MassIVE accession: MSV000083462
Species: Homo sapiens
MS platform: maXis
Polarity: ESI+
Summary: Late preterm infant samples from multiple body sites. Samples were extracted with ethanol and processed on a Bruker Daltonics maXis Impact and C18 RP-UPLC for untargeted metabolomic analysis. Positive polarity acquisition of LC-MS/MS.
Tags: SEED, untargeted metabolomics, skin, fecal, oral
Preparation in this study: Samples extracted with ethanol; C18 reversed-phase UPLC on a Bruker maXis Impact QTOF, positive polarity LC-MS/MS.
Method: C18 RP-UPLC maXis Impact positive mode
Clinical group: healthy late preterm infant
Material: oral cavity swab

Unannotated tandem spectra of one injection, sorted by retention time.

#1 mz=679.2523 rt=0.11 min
243.097 <1>
337.105 <49>
338.108 <11>
339.112 <1>
365.086 <3>
365.136 <100>
366.140 <23>
367.139 <3>
391.085 <2>
485.074 <1>

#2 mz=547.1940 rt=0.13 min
233.079 <14>
234.082 <2>
337.105 <100>
338.108 <18>

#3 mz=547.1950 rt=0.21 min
149.060 <2>
150.062 <2>
233.078 <14>
337.105 <100>
338.110 <21>
339.109 <3>
357.103 <1>
383.101 <2>
399.079 <3>
417.087 <2>

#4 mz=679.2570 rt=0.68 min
163.078 <1>
337.106 <52>
338.109 <10>
339.113 <2>
365.139 <100>
366.141 <25>
367.146 <4>

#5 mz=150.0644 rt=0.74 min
77.040 <21>
95.049 <31>
105.035 <100>
106.038 <10>
110.062 <5>
111.042 <2>

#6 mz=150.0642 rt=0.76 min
77.040 <16>
95.051 <31>
96.053 <2>
105.036 <100>
106.040 <7>
110.060 <5>

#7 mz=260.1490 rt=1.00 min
109.042 <4>
118.048 <22>
125.097 <9>
127.053 <12>
143.108 <5>
144.064 <16>
145.020 <4>
151.072 <7>
162.083 <12>
171.088 <100>
173.051 <4>
180.093 <64>
181.055 <4>
191.062 <4>
199.066 <21>
217.077 <47>
218.079 <6>
235.087 <8>

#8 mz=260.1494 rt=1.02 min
107.086 <4>
118.048 <22>
125.098 <10>
127.053 <17>
143.109 <6>
144.064 <16>
151.072 <8>
159.036 <4>
162.082 <12>
171.088 <100>
173.051 <5>
180.093 <52>
181.056 <5>
191.061 <6>
199.067 <26>
217.077 <48>
218.078 <4>
235.089 <10>

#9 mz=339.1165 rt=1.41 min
105.036 <46>
149.066 <4>
163.078 <35>
181.089 <5>
183.102 <10>
197.015 <5>
205.087 <4>
215.023 <6>
337.110 <100>
339.116 <6>

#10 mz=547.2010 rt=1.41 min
149.061 <2>
233.082 <15>
234.088 <1>
334.097 <1>
337.111 <100>
338.112 <18>
339.116 <2>
365.144 <4>
366.148 <2>
407.065 <1>

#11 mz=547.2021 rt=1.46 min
149.061 <2>
233.084 <12>
234.086 <1>
334.103 <2>
337.055 <3>
337.110 <100>
338.114 <19>
339.115 <2>
365.142 <4>

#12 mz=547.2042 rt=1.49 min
149.062 <2>
233.084 <14>
234.086 <2>
334.103 <2>
337.110 <100>
338.113 <18>
339.121 <2>
407.063 <2>

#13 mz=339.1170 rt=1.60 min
95.053 <5>
105.035 <56>
123.045 <4>
139.046 <6>
149.064 <6>
163.080 <33>
233.075 <5>
337.111 <100>

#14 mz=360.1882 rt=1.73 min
105.037 <75>
106.041 <6>
149.065 <4>
163.080 <100>
164.085 <5>
181.055 <17>
182.053 <3>
257.075 <3>

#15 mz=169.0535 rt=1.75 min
69.000 <11>
81.037 <6>
84.962 <9>
96.023 <3>
109.032 <3>
111.010 <100>
111.045 <7>
112.013 <7>
113.062 <3>
124.017 <3>
125.024 <4>
126.033 <33>
141.059 <37>

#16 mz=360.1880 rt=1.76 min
77.040 <3>
105.036 <97>
106.040 <8>
149.065 <3>
163.036 <3>
163.079 <100>
164.081 <9>
181.054 <18>
215.063 <3>

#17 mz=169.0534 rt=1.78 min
69.000 <14>
81.035 <2>
84.960 <5>
85.031 <3>
96.024 <2>
98.038 <4>
108.024 <3>
111.010 <100>
111.047 <3>
112.012 <3>
124.019 <4>
126.034 <35>
127.034 <3>
141.058 <37>
142.062 <2>

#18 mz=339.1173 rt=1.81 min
105.037 <36>
139.044 <4>
140.050 <4>
163.078 <24>
169.054 <4>
181.052 <4>
215.029 <7>
285.071 <4>
337.112 <100>
339.113 <3>

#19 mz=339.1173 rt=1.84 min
105.036 <56>
163.079 <29>
169.055 <11>
181.052 <6>
197.021 <6>
215.028 <10>
337.019 <4>
337.113 <100>

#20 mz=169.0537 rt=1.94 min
69.000 <10>
81.037 <3>
84.962 <12>
105.042 <3>
109.030 <4>
111.010 <100>
111.047 <5>
112.016 <4>
124.020 <3>
126.034 <20>
141.059 <24>
142.062 <4>
151.051 <3>

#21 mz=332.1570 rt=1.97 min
105.036 <25>
106.039 <2>
149.063 <100>
150.067 <11>
197.016 <2>
215.029 <2>

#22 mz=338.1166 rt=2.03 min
105.035 <50>
149.064 <18>
179.010 <18>
197.016 <22>
215.027 <26>
338.119 <100>

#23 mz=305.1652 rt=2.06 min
105.036 <2>
122.038 <2>
123.041 <1>
137.063 <16>
138.066 <2>
150.989 <1>
151.047 <2>
181.071 <1>
197.015 <2>
215.027 <1>
305.165 <100>

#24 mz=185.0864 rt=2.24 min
95.016 <34>
95.052 <6>
99.046 <8>
109.032 <12>
110.039 <54>
111.047 <53>
121.043 <7>
123.047 <7>
125.027 <7>
125.064 <100>
126.067 <11>
127.043 <48>
139.043 <93>
140.048 <14>
153.059 <43>
154.066 <54>
155.038 <21>
155.073 <6>

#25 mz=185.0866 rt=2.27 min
83.050 <5>
93.037 <6>
95.016 <26>
95.052 <5>
99.047 <8>
109.033 <11>
110.039 <56>
111.047 <41>
121.043 <10>
125.064 <91>
126.067 <8>
127.042 <40>
139.043 <100>
140.048 <9>
153.059 <43>
154.068 <44>
155.039 <18>
170.064 <6>

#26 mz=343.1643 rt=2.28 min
105.037 <69>
106.040 <6>
110.040 <4>
123.048 <2>
125.063 <16>
138.037 <2>
139.043 <4>
153.060 <73>
154.067 <33>
155.075 <3>
163.080 <69>
164.084 <6>
169.055 <3>
170.063 <7>
181.054 <4>
184.079 <2>
185.049 <2>
185.086 <100>

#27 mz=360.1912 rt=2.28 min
105.036 <60>
125.062 <3>
151.042 <4>
153.058 <9>
154.065 <3>
163.052 <3>
163.080 <100>
164.083 <10>
179.076 <3>
181.056 <28>
182.057 <3>
185.086 <7>
197.086 <4>

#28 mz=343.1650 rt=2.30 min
77.042 <2>
105.037 <100>
106.040 <8>
123.050 <2>
125.064 <13>
139.041 <3>
149.064 <3>
153.059 <51>
154.068 <27>
155.075 <2>
163.080 <93>
164.084 <12>
169.058 <3>
170.061 <10>
181.055 <9>
184.078 <2>
185.086 <88>
215.031 <3>

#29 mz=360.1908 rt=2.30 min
105.037 <73>
106.042 <5>
149.065 <3>
151.048 <4>
153.057 <6>
163.080 <100>
164.085 <10>
181.055 <56>
182.058 <8>
197.018 <4>

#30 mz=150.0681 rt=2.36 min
77.043 <17>
91.055 <3>
95.052 <27>
96.056 <2>
105.038 <100>
106.040 <13>
123.086 <2>
150.064 <3>
